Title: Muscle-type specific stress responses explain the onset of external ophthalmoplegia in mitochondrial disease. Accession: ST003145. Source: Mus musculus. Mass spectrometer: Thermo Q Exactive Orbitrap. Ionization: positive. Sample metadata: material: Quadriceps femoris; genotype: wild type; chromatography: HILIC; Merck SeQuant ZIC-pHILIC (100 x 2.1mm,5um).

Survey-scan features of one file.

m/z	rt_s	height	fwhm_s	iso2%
273.254	129	4.1e5	12	-
242.212	129	4.0e5	14	-
280.191	129	3.8e5	15	-
125.096	129	3.8e5	24	-
299.147	129	3.7e5	10	-
253.105	129	3.6e5	17	-
331.175	129	3.6e5	13	-
256.227	129	3.5e5	17	-
248.164	129	3.5e5	13	-
247.092	129	3.4e5	7	-
230.139	129	3.4e5	17	-
249.170	129	3.3e5	5	-
350.217	129	3.2e5	15	-
256.191	129	3.1e5	14	-
240.159	129	3.0e5	8	-
214.180	130	1.7e6	15	-
200.201	130	1.6e6	15	-
167.107	130	1.5e6	19	-
227.128	130	1.2e6	16	-
290.160	130	9.6e5	12	-
158.154	130	9.6e5	16	-
151.075	130	8.2e5	14	-
193.122	130	7.9e5	21	-
192.138	130	7.4e5	10	-
197.081	130	4.6e5	6	-
217.163	130	3.8e5	12	-
205.159	130	3.8e5	21	-
306.155	130	3.7e5	9	-
282.204	130	3.7e5	8	-
246.206	130	3.5e5	23	-
121.101	130	3.1e5	12	-
171.102	131	2.3e6	13	-
232.133	131	2.1e6	15	-
273.168	131	2.0e6	21	-
222.149	131	1.3e6	14	-
211.133	131	1.2e6	17	-
366.212	131	1.0e6	13	-
207.159	131	9.8e5	12	-
173.081	131	9.5e5	10	-
209.117	131	8.8e5	19	-
191.107	131	7.8e5	20	-
194.118	131	7.6e5	13	-
234.149	131	7.3e5	19	-
153.091	131	7.1e5	19	-
216.123	131	5.7e5	15	-
250.144	131	5.6e5	19	-
226.217	131	5.3e5	16	-
133.101	131	4.6e5	21	-
268.212	131	4.0e5	6	-
226.144	131	3.5e5	23	-
81.070	131	3.1e5	23	-
320.170	131	2.9e5	9	-
357.152	131	2.3e5	9	-
198.185	132	1.9e6	14	-
188.128	132	1.6e6	13	-
476.307	132	1.5e6	12	-
238.120	132	1.3e6	12	-
172.170	132	9.1e5	16	-
187.133	132	8.9e5	20	-
242.175	132	6.8e5	17	-
177.091	132	6.7e5	14	-
107.070	132	6.7e5	10	-
289.249	132	4.8e5	8	-
189.127	132	4.7e5	27	-
314.217	132	4.3e5	12	-
309.131	132	4.2e5	8	-
194.154	132	4.0e5	16	-
178.123	132	3.9e5	17	-
161.096	132	3.8e5	34	-
214.123	132	3.6e5	14	-
220.146	132	3.3e5	13	-
123.117	132	3.0e5	10	-
207.149	132	2.6e5	12	-
180.159	133	1.5e6	8	-
200.165	133	1.3e6	14	-
234.134	133	1.2e6	16	-
484.231	133	1.2e6	9	-
107.049	133	1.2e6	15	-
169.122	133	1.1e6	17	-
346.222	133	1.1e6	16	-
301.165	133	7.7e5	21	-
260.259	133	6.7e5	16	-
342.238	133	6.7e5	8	-
319.259	133	6.1e5	15	-
288.154	133	5.5e5	7	-
220.133	133	5.4e5	19	-
578.338	133	5.2e5	9	-
189.112	133	5.1e5	20	-
180.175	133	4.6e5	8	-
127.112	133	4.5e5	20	-
245.186	133	4.3e5	7	-
236.074	133	4.3e5	13	-
276.144	133	4.2e5	23	-
295.115	133	3.7e5	9	-
254.173	133	3.3e5	12	-
298.186	133	3.1e5	8	-
178.159	133	2.7e5	16	-
432.280	134	2.4e6	10	-
376.233	134	1.1e6	13	-
186.149	134	1.0e6	12	-
341.157	134	9.1e5	12	-
237.168	134	8.3e5	19	-
270.191	134	7.6e5	13	-
534.311	134	7.2e5	10	-
248.186	134	6.4e5	16	-
224.164	134	3.7e5	15	-
349.185	134	3.5e5	16	-
97.065	134	2.7e5	19	-
219.048	134	2.7e5	9	-
336.202	135	1.3e6	13	-
202.107	135	9.1e5	13	-
139.075	135	8.5e5	16	-
223.144	135	6.7e5	10	-
220.118	135	4.3e5	10	-
208.170	135	3.5e5	13	-
157.086	137	1.5e6	10	-
490.286	137	9.8e5	10	-
232.154	137	6.9e5	29	-
254.160	137	6.7e5	10	-
323.109	137	5.2e5	7	-
226.165	137	4.8e5	8	-
299.106	137	3.1e5	7	-
240.144	137	2.9e5	16	-
149.117	138	1.8e6	10	-
208.133	138	1.4e6	9	-
268.175	138	1.0e6	10	-
190.090	138	7.3e5	9	-
287.081	138	7.0e5	9	-
181.086	138	5.1e5	15	-
327.141	138	5.0e5	13	-
253.164	138	4.5e5	14	-
273.132	138	3.2e5	19	-
166.144	138	3.2e5	7	-
154.123	138	3.0e5	15	-
144.138	138	2.5e5	10	-
131.107	138	2.5e5	6	-
276.253	138	2.3e5	7	-
179.107	139	2.5e6	19	-
230.175	139	1.6e6	8	-
212.165	139	1.4e6	9	-
420.259	139	1.2e6	14	-
327.201	139	1.2e6	8	-
210.170	139	1.1e6	8	-
73.065	139	1.1e6	13	-
197.117	139	1.1e6	17	-
150.091	139	9.5e5	9	-
196.097	139	9.1e5	16	-
223.154	139	7.5e5	8	-
190.123	139	7.2e5	16	-
180.138	139	6.9e5	13	-
109.101	139	6.6e5	21	-
117.091	139	6.5e5	9	-
59.049	139	5.7e5	20	-
239.089	139	5.2e5	16	-
146.118	139	4.9e5	15	-
85.065	139	4.8e5	22	-
188.165	139	4.6e5	15	-
210.149	139	4.6e5	22	-
236.128	139	4.6e5	17	-
113.096	139	4.5e5	10	-
151.112	139	4.4e5	10	-
275.187	139	4.0e5	12	-
214.144	139	3.7e5	15	-
328.223	139	3.5e5	8	-
287.149	139	3.3e5	16	-
334.222	139	3.1e5	8	-
103.075	139	2.6e5	12	-
252.144	139	2.5e5	7	-
217.191	139	2.5e5	6	-
265.164	139	2.2e5	7	-
215.125	140	2.1e6	8	-
446.259	140	1.5e6	8	-
69.045	140	1.5e6	9	-
343.296	140	9.3e5	10	-
155.107	140	9.2e5	20	-
164.107	140	8.5e5	19	-
292.212	140	7.5e5	10	-
322.186	140	6.4e5	10	-
220.110	140	6.4e5	9	-
224.149	140	6.1e5	9	-
217.081	140	4.9e5	9	-
210.134	140	4.1e5	7	-
207.123	140	3.9e5	14	-
350.181	140	3.3e5	13	-
136.112	140	3.3e5	13	-
355.136	140	3.1e5	7	-
257.074	140	3.1e5	9	-
214.217	140	2.9e5	8	-
175.096	140	2.7e5	9	-
129.091	140	2.5e5	7	-
91.054	140	1.8e5	10	-
184.133	141	8.4e5	20	-
182.154	141	7.6e5	13	-
173.117	141	7.0e5	10	-
164.074	141	4.0e5	5	-
148.112	141	2.7e5	5	-
260.222	142	2.4e6	19	-
274.274	142	2.1e6	16	-
165.112	142	1.6e6	7	-
190.144	142	1.3e6	9	-
153.102	142	1.1e6	9	-
182.081	142	8.6e5	13	-
140.107	142	7.2e5	10	-
191.085	142	6.3e5	7	-
182.139	142	5.3e5	7	-
453.343	142	4.2e5	8	-
58.065	142	4.1e5	10	-
165.102	142	4.0e5	8	-
232.227	142	3.6e5	22	-
116.107	142	3.4e5	12	-
333.154	142	2.1e5	7	-
111.117	144	2.3e6	8	-
152.107	144	2.1e6	13	-
196.133	144	2.1e6	12	-
305.157	144	1.5e6	9	-
158.118	144	1.2e6	12	-
141.091	144	1.1e6	15	-
321.148	144	8.6e5	9	-
343.129	144	7.3e5	8	-
160.097	144	6.7e5	10	-
322.132	144	6.4e5	8	-
122.096	144	6.3e5	9	-
162.091	144	5.1e5	9	-
206.118	144	4.9e5	22	-
231.170	144	4.4e5	8	-
168.138	144	4.3e5	21	-
176.107	144	4.2e5	13	-
136.076	144	4.1e5	15	-
306.264	144	3.2e5	13	-
196.154	144	2.8e5	9	-
303.137	144	2.4e5	5	-
209.138	145	1.7e6	7	-
194.118	145	9.3e5	14	-
179.128	145	8.7e5	6	-
248.222	145	6.9e5	13	-
179.064	145	6.8e5	8	-
159.102	145	4.7e5	9	-
308.170	145	4.7e5	9	-
137.133	145	4.5e5	8	-
384.274	145	4.1e5	7	-
158.096	145	4.0e5	10	-
130.123	145	3.4e5	12	-
155.081	145	3.3e5	10	-
307.175	145	2.9e5	5	-
179.070	145	2.9e5	7	-
134.096	145	2.7e5	12	-
186.185	146	1.2e6	7	-
182.118	146	1.0e6	29	-
139.087	146	8.8e5	7	-
198.149	146	7.6e5	7	-
235.204	146	6.3e5	7	-
313.126	146	5.9e5	9	-
426.321	146	5.8e5	6	-
278.233	146	5.4e5	8	-
137.096	146	5.2e5	30	-
248.141	146	5.1e5	5	-
197.080	146	4.5e5	8	-
155.118	146	4.4e5	5	-
312.202	146	4.4e5	6	-
199.108	146	4.3e5	7	-
260.203	146	4.3e5	7	-
360.275	146	4.2e5	7	-
294.155	146	4.1e5	5	-
57.070	146	3.6e5	9	-
329.158	146	3.5e5	8	-
141.066	146	2.9e5	6	-
169.097	146	2.8e5	6	-
220.154	146	2.6e5	9	-
99.080	146	2.2e5	9	-
235.117	146	1.9e5	7	-
57.069	146	1.7e5	8	-
187.097	147	1.9e6	6	-
402.213	147	1.9e6	6	-
133.086	147	1.8e6	6	-
169.086	147	1.5e6	5	-
89.060	147	1.5e6	8	-
221.170	147	1.4e6	13	-
177.112	147	1.4e6	6	-
156.102	147	1.2e6	10	-
319.136	147	1.2e6	5	-
209.078	147	1.2e6	5	-
238.144	147	1.1e6	6	-
174.113	147	1.1e6	21	-
144.102	147	1.1e6	6	-
165.091	147	1.1e6	7	-
180.102	147	1.0e6	22	-
225.109	147	9.2e5	7	-
88.076	147	8.9e5	10	-
240.181	147	7.8e5	3	-
127.075	147	6.9e5	7	-
143.107	147	6.9e5	7	-
203.139	147	6.7e5	5	-
358.258	147	6.0e5	6	-
219.123	147	5.8e5	7	-
208.097	147	5.7e5	5	-
148.076	147	5.7e5	9	-
211.094	147	5.0e5	6	-
199.133	147	5.0e5	9	-
299.110	147	4.8e5	5	-
238.107	147	4.5e5	5	-
416.213	147	4.0e5	5	-
220.064	147	3.8e5	5	-
243.121	147	3.7e5	6	-
95.086	147	3.6e5	31	-
241.105	147	3.5e5	7	-
178.086	147	3.4e5	17	-
289.138	147	3.3e5	5	-
143.070	147	3.1e5	13	-
246.134	147	3.1e5	13	-
125.096	147	3.1e5	6	-
548.201	147	2.8e5	5	-
193.156	147	2.8e5	7	-
184.097	147	2.4e5	13	-
117.102	147	2.3e5	9	-
158.081	147	2.1e5	12	-
225.073	147	2.1e5	5	-
215.092	147	1.8e5	7	-
157.084	148	2.2e6	6	-
170.118	148	2.1e6	6	-
332.243	148	2.1e6	6	-
253.128	148	2.0e6	5	-
188.128	148	1.7e6	7	-
190.107	148	1.6e6	16	-
166.086	148	1.6e6	6	-
239.139	148	1.6e6	7	-
275.111	148	1.3e6	5	-
304.212	148	1.2e6	6	-
144.066	148	1.2e6	5	-
297.155	148	1.1e6	5	-
301.119	148	1.1e6	5	-
279.137	148	1.0e6	5	-
291.145	148	9.6e5	6	-
288.134	148	8.8e5	6	-
206.175	148	8.1e5	7	-
210.110	148	8.0e5	5	-
152.071	148	7.6e5	6	-
194.081	148	7.5e5	5	-
152.128	148	7.2e5	5	-
116.071	148	6.4e5	10	-
168.102	148	6.4e5	12	-
160.133	148	6.2e5	10	-
149.074	148	6.1e5	5	-
286.201	148	5.8e5	5	-
290.106	148	5.5e5	8	-
126.091	148	5.3e5	8	-
220.191	148	5.1e5	5	-
198.113	148	4.6e5	19	-
277.129	148	4.6e5	5	-
185.092	148	4.5e5	7	-
238.165	148	4.4e5	6	-
200.128	148	4.3e5	21	-
123.081	148	4.3e5	6	-
172.097	148	4.0e5	20	-
203.110	148	3.8e5	7	-
174.058	148	3.8e5	3	-
214.051	148	3.8e5	7	-
81.070	148	3.3e5	13	-
185.129	148	3.2e5	9	-
234.112	148	3.0e5	13	-
193.134	148	2.8e5	9	-
170.081	148	2.8e5	8	-
164.071	148	2.7e5	15	-
183.113	148	2.6e5	6	-
168.066	148	2.2e5	10	-
401.114	149	8.5e5	7	-
378.071	149	6.8e5	7	-
176.038	149	5.7e5	15	-
155.070	149	3.9e5	10	-
180.066	149	2.4e5	6	-
234.077	151	1.2e6	27	-
59.061	151	1.0e6	7	-
129.091	151	4.7e5	13	-
269.161	151	4.2e5	9	-
360.323	151	1.9e5	12	-
472.175	151	1.3e5	7	-
74.060	152	1.7e6	7	-
209.102	152	1.1e6	9	-
231.084	152	7.4e5	9	-
61.040	152	6.1e5	82	-
226.128	152	4.5e5	11	-
168.123	153	2.4e6	18	-
372.186	153	2.0e5	7	-
137.046	153	1.2e5	61	-
248.249	153	9.7e4	6	-
173.078	154	2.3e6	15	-
283.140	154	1.0e6	11	-
224.128	155	1.7e6	44	-
215.139	155	3.8e5	16	-
219.209	155	2.2e5	15	-
166.053	155	1.9e5	11	-
215.077	155	1.5e5	15	-
130.065	155	1.0e5	21	-
246.170	156	1.3e6	14	-
124.076	156	1.2e6	19	-
194.085	156	7.0e5	37	-
148.043	156	5.2e5	11	-
82.065	156	3.6e5	20	-
358.918	156	3.6e5	78	-
200.201	156	3.4e5	41	-
245.100	156	2.6e5	21	-
